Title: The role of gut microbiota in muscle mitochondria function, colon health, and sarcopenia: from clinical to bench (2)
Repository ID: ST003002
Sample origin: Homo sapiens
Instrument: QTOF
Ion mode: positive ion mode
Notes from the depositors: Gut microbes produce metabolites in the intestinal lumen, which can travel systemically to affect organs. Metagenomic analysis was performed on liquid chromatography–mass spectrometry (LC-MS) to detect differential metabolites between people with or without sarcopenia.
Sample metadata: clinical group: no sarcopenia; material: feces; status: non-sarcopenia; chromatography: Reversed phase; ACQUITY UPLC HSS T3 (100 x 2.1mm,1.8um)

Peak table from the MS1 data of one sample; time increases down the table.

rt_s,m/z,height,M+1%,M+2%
255,365.2,3.6e2,-,-
255,103.0,3.4e2,-,-
255,193.1,3.0e2,-,-
255,177.9,2.5e2,-,-
255,565.3,1.7e3,38,21
255,650.4,5.3e2,-,-
255,635.3,5.2e2,-,-
255,652.9,5.0e2,-,-
255,81.1,4.7e2,-,-
255,289.2,4.1e2,-,-
255,195.1,4.0e2,-,-
255,458.3,3.7e2,-,-
255,581.4,3.5e2,-,-
255,650.9,3.4e2,-,-
255,105.0,3.3e2,-,-
255,175.0,3.0e2,-,-
255,407.2,2.8e2,-,-
256,183.1,5.6e2,-,-
256,299.0,5.0e2,-,-
256,182.0,4.8e2,-,-
256,375.2,4.7e2,-,-
256,187.1,4.5e2,-,-
256,223.1,4.3e2,-,-
256,323.2,3.9e2,-,-
256,201.0,3.5e2,-,-
256,334.2,1.4e3,30,-
256,446.3,8.4e2,-,-
256,852.4,5.0e2,-,-
256,281.2,4.3e2,-,-
256,830.4,3.7e2,-,-
257,126.1,7.4e2,-,-
257,349.2,5.4e2,-,-
257,265.1,5.1e2,-,-
257,417.2,1.1e3,33,-
257,472.3,7.7e2,-,-
257,158.1,5.3e2,-,-
257,394.3,5.0e2,-,-
257,600.4,4.6e2,-,-
258,787.4,1.5e3,36,-
258,765.4,8.1e2,-,-
258,672.4,5.8e2,-,-
258,674.9,4.1e2,-,-
258,675.4,3.9e2,-,-
258,442.3,2.9e2,-,-
258,1063.6,6.8e2,-,-
258,659.3,4.9e2,-,-
260,267.1,9.8e2,-,-
260,209.1,5.4e2,-,-
260,474.4,1.2e3,-,-
260,363.3,1.1e3,-,-
260,492.4,1.0e3,-,-
260,405.2,4.5e2,-,-
260,694.4,3.7e2,-,-
261,844.6,1.0e3,39,-
261,101.1,5.8e2,-,-
261,328.3,1.1e3,-,-
261,226.1,8.1e2,-,-
261,350.2,6.7e2,-,-
261,57.1,4.6e2,-,-
261,201.1,4.2e2,-,-
262,170.1,7.6e2,-,-
262,468.2,6.0e2,-,-
262,55.1,4.9e2,-,-
262,83.0,4.6e2,-,-
262,264.1,3.7e2,-,-
262,716.4,2.9e2,-,-
262,705.4,1.8e3,35,-
262,391.2,1.1e3,-,-
262,194.1,6.8e2,-,-
262,537.3,6.1e2,-,-
263,359.2,1.8e3,17,-
263,691.4,1.3e3,49,-
263,697.3,1.3e3,-,-
263,711.4,1.2e3,-,-
263,689.4,5.7e2,-,-
263,279.2,4.3e2,-,-
264,782.5,1.3e3,51,-
264,83.1,4.3e2,-,-
264,719.4,4.2e2,-,-
264,430.3,1.5e3,29,-
264,830.5,1.3e3,41,-
264,757.4,1.2e3,34,-
264,721.4,1.2e3,66,-
264,735.4,1.1e3,-,-
264,741.4,5.5e2,-,-
264,269.1,4.9e2,-,-
265,240.1,1.3e3,-,-
265,421.2,8.1e2,-,-
265,227.1,7.7e2,-,-
265,211.1,6.9e2,-,-
265,319.2,5.0e2,-,-
265,500.3,4.0e2,-,-
265,609.3,5.2e2,-,-
265,246.0,4.9e2,-,-
265,297.2,4.2e2,-,-
266,668.3,4.0e2,-,-
266,284.2,3.7e2,-,-
266,759.4,3.5e2,-,-
266,786.5,1.8e3,40,-
266,808.4,8.1e2,47,-
266,189.1,5.2e2,-,-
267,641.4,9.8e2,46,-
267,158.0,5.6e2,-,-
267,77.0,4.4e2,-,-
267,673.4,3.0e2,-,-
267,238.1,7.8e2,-,-
268,693.4,1.7e3,-,-
268,455.3,1.3e3,33,-
268,594.4,4.5e2,-,-
268,367.2,1.8e3,-,-
268,575.3,8.6e2,-,-
268,196.1,7.7e2,-,-
268,397.2,6.0e2,-,-
268,446.3,4.3e2,-,-
268,453.2,3.6e2,-,-
268,428.3,3.4e2,-,-
268,126.1,3.3e2,-,-
269,220.1,8.5e2,-,-
269,539.3,7.6e2,-,-
269,363.3,7.6e2,-,-
269,195.1,5.2e2,-,-
269,485.3,3.4e2,-,-
269,236.1,1.5e3,-,-
269,275.1,6.1e2,-,-
269,135.1,3.5e2,-,-
270,406.3,1.2e3,32,-
270,176.1,7.8e2,-,-
270,306.3,6.2e2,-,-
270,724.3,5.8e2,-,-
270,419.2,4.2e2,-,-
270,312.3,4.0e2,-,-
270,309.2,3.6e2,-,-
270,146.1,1.5e3,-,-
270,118.1,5.0e2,-,-
270,187.1,3.1e2,-,-
270,130.2,3.0e2,-,-
271,397.2,1.2e3,37,-
271,307.2,1.3e3,-,-
271,502.3,9.9e2,-,-
271,556.3,6.9e2,-,-
272,276.1,7.6e2,-,-
272,277.1,4.3e2,-,-
272,329.1,3.8e2,-,-
272,251.1,3.9e2,-,-
273,270.1,5.4e2,-,-
273,581.4,3.9e2,-,-
273,293.1,2.9e2,-,-
273,221.1,2.9e2,-,-
273,383.2,2.9e2,-,-
273,281.2,2.7e2,-,-
273,284.1,6.6e2,-,-
273,309.2,6.5e2,-,-
273,385.2,5.6e2,-,-
273,253.1,4.4e2,-,-
273,295.2,4.2e2,-,-
273,268.1,3.8e2,-,-
273,223.1,3.4e2,-,-
273,95.1,3.2e2,-,-
273,70.0,2.6e2,-,-
274,711.4,1.4e3,-,-
274,407.2,1.0e3,-,-
274,689.4,7.4e2,-,-
274,337.2,3.6e2,-,-
274,330.3,3.6e2,-,-
274,81.1,3.3e2,-,-
274,579.3,3.3e2,-,-
274,194.1,4.6e2,-,-
274,581.4,3.7e2,-,-
275,721.3,1.4e3,42,-
275,739.3,1.1e3,41,-
275,657.3,4.6e2,-,-
275,291.2,1.6e3,-,-
275,163.1,1.0e3,-,-
275,292.2,7.5e2,-,-
275,745.3,5.7e2,-,-
275,705.3,4.7e2,-,-
275,226.1,4.4e2,-,-
276,166.1,9.7e2,-,-
276,395.2,8.6e2,-,-
276,301.2,8.0e2,-,-
276,273.2,7.0e2,-,-
276,727.4,4.8e2,-,-
276,267.1,2.8e2,-,-
276,224.1,1.7e3,-,-
276,377.2,1.4e3,-,-
276,175.0,1.4e3,-,-
276,371.2,1.3e3,-,-
276,333.0,9.9e2,-,-
276,301.1,6.2e2,-,-
276,305.2,4.7e2,-,-
276,796.5,4.4e2,-,-
277,669.3,1.8e3,30,-
277,341.1,1.7e3,-,-
277,235.0,1.2e3,-,-
277,349.2,1.1e3,-,-
277,151.1,5.3e2,-,-
277,309.2,4.8e2,-,-
277,233.0,4.6e2,-,-
277,409.1,3.8e2,-,-
277,381.2,3.8e2,-,-
277,637.3,3.5e2,-,-
277,197.1,2.7e2,-,-
277,224.1,7.4e2,-,-
277,390.1,4.7e2,-,-
277,212.1,4.0e2,-,-
277,245.1,3.6e2,-,-
277,293.2,2.9e2,-,-
278,269.1,8.0e2,-,-
278,419.2,5.3e2,-,-
278,349.2,5.0e2,-,-
278,365.2,4.5e2,-,-
278,202.1,4.4e2,-,-
278,138.1,4.4e2,-,-
278,181.0,1.4e3,-,-
278,532.3,1.3e3,32,-
278,170.1,1.2e3,-,-
278,623.3,6.7e2,-,-
278,333.2,6.6e2,-,-
278,148.1,4.8e2,-,-
278,554.2,4.7e2,-,-
278,257.0,4.4e2,-,-
278,270.1,3.6e2,-,-
278,726.4,3.5e2,-,-
279,347.2,4.9e2,-,-
279,565.3,4.9e2,-,-
279,312.3,4.3e2,-,-
279,227.1,2.7e2,-,-
279,174.0,3.3e2,-,-
280,407.2,1.4e3,-,-
280,152.1,1.1e3,-,-
280,671.3,3.2e2,-,-
280,408.2,9.1e2,-,-
280,591.3,8.8e2,37,-
280,357.1,5.7e2,-,-
280,126.1,5.0e2,-,-
280,235.1,3.2e2,-,-
281,326.2,8.2e2,-,-
281,118.1,7.3e2,-,-
281,183.1,1.3e3,-,-
281,205.1,8.0e2,-,-
281,155.0,7.0e2,-,-
282,317.2,7.6e2,-,-
283,317.7,4.0e2,-,-
283,615.3,4.4e2,-,-
284,639.3,2.6e2,-,-
284,267.1,4.3e2,-,-
284,599.4,3.7e2,-,-
285,319.2,1.4e3,-,-
285,335.2,4.8e2,-,-
285,581.4,4.7e2,-,-
285,341.1,4.5e2,-,-
285,377.3,3.1e2,-,-
285,521.3,1.1e3,35,-
286,164.1,1.6e3,-,-
286,647.3,1.0e3,41,-
287,178.1,7.4e2,-,-
288,196.1,1.5e3,-,-
288,953.5,3.7e2,-,-
288,375.2,3.2e2,-,-
288,365.1,3.1e2,-,-
288,420.3,2.7e2,-,-
288,353.2,1.5e3,-,-
288,303.2,9.5e2,-,-
288,168.1,8.8e2,-,-
288,293.2,6.1e2,-,-
288,673.4,5.1e2,-,-
289,725.4,1.7e3,39,-
289,258.1,1.7e3,-,-
289,383.2,1.6e3,28,-
289,787.4,6.9e2,-,-
289,240.1,4.9e2,-,-
291,446.3,4.5e2,-,-
291,179.1,4.2e2,-,-
291,385.2,3.9e2,-,-
291,212.1,1.4e3,-,-
291,356.2,7.7e2,-,-
291,309.2,6.4e2,-,-
291,523.3,4.2e2,-,-
291,227.1,3.3e2,-,-
292,187.1,3.1e2,-,-
292,253.1,2.4e2,-,-
292,94.0,3.2e2,-,-
293,450.2,1.5e3,30,-
293,87.0,2.8e2,-,-
294,739.4,1.1e3,72,-
294,480.2,5.8e2,-,-
294,158.0,2.7e2,-,-
294,234.2,5.7e2,-,-
294,309.2,5.2e2,-,-
294,412.3,4.9e2,-,-
295,685.4,1.3e3,40,-
295,653.4,1.2e3,32,-
295,103.0,2.6e2,-,-
295,291.2,7.6e2,-,-
295,166.1,4.5e2,-,-
295,967.5,3.9e2,-,-
295,130.2,3.4e2,-,-
296,336.3,1.4e3,-,-
296,333.2,1.3e3,-,-
296,301.2,4.9e2,-,-
296,581.4,3.0e2,-,-
296,387.2,5.8e2,-,-
296,605.3,3.3e2,-,-
297,701.4,1.7e3,-,-
297,669.4,7.2e2,-,-
297,375.2,6.7e2,-,-
297,741.4,4.9e2,-,-
297,308.2,2.7e2,-,-
298,405.2,1.3e3,-,-
298,136.1,6.9e2,-,-
298,213.1,2.8e2,-,-
298,232.1,1.8e3,-,-
298,612.3,4.7e2,-,-
299,340.2,8.8e2,-,-
300,611.3,1.2e3,-,-
300,334.2,6.9e2,-,-
300,581.4,5.1e2,-,-
300,362.2,4.4e2,-,-
300,365.2,5.8e2,-,-
300,381.2,4.4e2,-,-
300,567.4,4.3e2,-,-
300,349.2,4.2e2,-,-
300,549.4,2.7e2,-,-
301,229.0,1.4e3,-,-
301,251.1,4.9e2,-,-
301,563.4,7.4e2,-,-
301,623.3,5.4e2,-,-
301,561.3,4.0e2,-,-
302,369.2,3.5e2,-,-
302,403.2,2.8e2,-,-
302,195.1,7.1e2,-,-
302,504.2,3.9e2,-,-
303,235.1,4.9e2,-,-
303,565.3,8.8e2,-,-
303,309.2,7.5e2,-,-
303,291.2,3.0e2,-,-
303,130.2,2.8e2,-,-
304,267.1,5.0e2,-,-
304,251.1,4.9e2,-,-
304,229.1,4.1e2,-,-
304,279.2,3.3e2,-,-
304,158.0,2.9e2,-,-
304,702.4,5.8e2,-,-
304,360.2,4.1e2,-,-
304,193.1,2.9e2,-,-
304,293.1,2.4e2,-,-
305,296.3,4.3e2,-,-
305,434.3,3.3e2,-,-
305,367.2,8.6e2,-,-
305,95.1,4.4e2,-,-
305,342.2,4.0e2,-,-
305,267.2,3.7e2,-,-
305,305.2,3.0e2,-,-
305,113.1,2.9e2,-,-
306,381.3,6.3e2,-,-
306,253.1,4.1e2,-,-
306,677.3,4.0e2,-,-
306,545.3,5.0e2,-,-
306,186.1,4.0e2,-,-
306,249.1,3.7e2,-,-
306,181.1,3.6e2,-,-
306,187.1,3.4e2,-,-
307,196.1,5.9e2,-,-
307,637.3,4.1e2,-,-
307,351.2,4.0e2,-,-
307,213.1,3.9e2,-,-
307,325.2,3.2e2,-,-
307,239.2,3.5e2,-,-
307,494.3,3.3e2,-,-
308,347.2,4.3e2,-,-
308,83.0,4.3e2,-,-
308,95.1,3.2e2,-,-
308,383.2,7.2e2,-,-
308,323.2,6.6e2,-,-
308,345.1,3.3e2,-,-
309,329.1,1.7e3,-,-
309,306.1,1.1e3,-,-
309,162.0,8.6e2,-,-
309,168.1,6.5e2,-,-
309,98.1,6.2e2,-,-
309,114.1,5.2e2,-,-
309,635.3,4.8e2,-,-
309,567.4,4.6e2,-,-
309,428.3,5.9e2,-,-
309,266.1,4.5e2,-,-
309,349.2,4.5e2,-,-
310,349.2,7.9e2,-,-
310,259.1,7.2e2,-,-
310,105.0,4.1e2,-,-
310,319.2,2.9e2,-,-
311,296.2,6.2e2,-,-
311,534.3,5.4e2,-,-
311,556.3,4.9e2,-,-
311,251.2,4.5e2,-,-
311,265.1,4.1e2,-,-
311,136.1,1.4e3,-,-
311,163.1,8.4e2,-,-
311,225.1,5.1e2,-,-
312,710.4,1.6e3,46,-
312,101.9,1.3e3,-,-
